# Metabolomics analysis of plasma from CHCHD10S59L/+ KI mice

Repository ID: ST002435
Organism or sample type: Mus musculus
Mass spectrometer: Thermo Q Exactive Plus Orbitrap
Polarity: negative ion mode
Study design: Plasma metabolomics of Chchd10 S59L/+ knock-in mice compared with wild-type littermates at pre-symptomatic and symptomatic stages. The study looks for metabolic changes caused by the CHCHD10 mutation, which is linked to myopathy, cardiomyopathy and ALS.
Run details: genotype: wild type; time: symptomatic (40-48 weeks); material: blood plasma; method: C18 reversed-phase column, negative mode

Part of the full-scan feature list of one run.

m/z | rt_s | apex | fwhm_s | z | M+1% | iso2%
61.987 | 217 | 2.1e5 | 1 | - | - | -
270.121 | 219 | 1.2e5 | 5 | 1 | 13 | -
61.987 | 220 | 2.3e5 | 5 | - | - | -
118.926 | 223 | 2.3e5 | 2 | - | - | -
113.925 | 225 | 1.8e5 | 20 | - | - | -
114.950 | 226 | 1.2e5 | 40 | - | - | -
118.926 | 226 | 2.6e5 | 4 | - | - | -
170.941 | 227 | 1.8e5 | 185 | - | - | -
414.097 | 228 | 2.0e5 | 5 | 1 | 24 | 32
61.987 | 228 | 2.5e5 | 13 | - | - | -
245.114 | 229 | 2.6e5 | 5 | 1 | 14 | -
257.914 | 229 | 1.4e5 | 292 | - | - | -
118.926 | 231 | 2.4e5 | 4 | - | - | -
113.023 | 233 | 3.1e5 | 12 | - | - | -
118.926 | 236 | 2.7e5 | 5 | - | - | -
117.055 | 236 | 2.5e5 | 6 | - | - | -
118.926 | 238 | 2.6e5 | 2 | - | - | -
113.925 | 238 | 1.7e5 | 18 | - | - | -
117.018 | 239 | 1.6e5 | 13 | - | - | -
118.926 | 240 | 2.5e5 | 3 | - | - | -
198.936 | 242 | 8.7e5 | 267 | - | - | -
447.092 | 242 | 2.2e5 | 8 | - | - | -
118.926 | 243 | 2.3e5 | 3 | - | - | -
61.987 | 244 | 2.3e5 | 9 | - | - | -
118.926 | 246 | 2.3e5 | 2 | - | - | -
119.034 | 248 | 3.2e5 | 10 | - | - | -
118.926 | 249 | 2.3e5 | 2 | - | - | -
118.926 | 251 | 2.3e5 | 2 | - | - | -
197.902 | 255 | 3.0e5 | 281 | - | - | -
118.926 | 255 | 2.6e5 | 9 | - | - | -
207.836 | 255 | 6.7e5 | 173 | - | - | -
209.834 | 256 | 2.4e5 | 165 | - | - | -
179.936 | 257 | 2.7e5 | 378 | - | - | -
235.072 | 257 | 1.5e5 | 5 | 1 | 15 | -
161.849 | 259 | 1.5e5 | 153 | - | - | -
117.018 | 259 | 2.0e5 | 5 | - | - | -
118.926 | 262 | 2.1e5 | 2 | - | - | -
308.099 | 262 | 2.0e5 | 304 | 1 | 18 | -
118.926 | 264 | 2.4e5 | 2 | - | - | -
118.926 | 267 | 2.5e5 | 2 | - | - | -
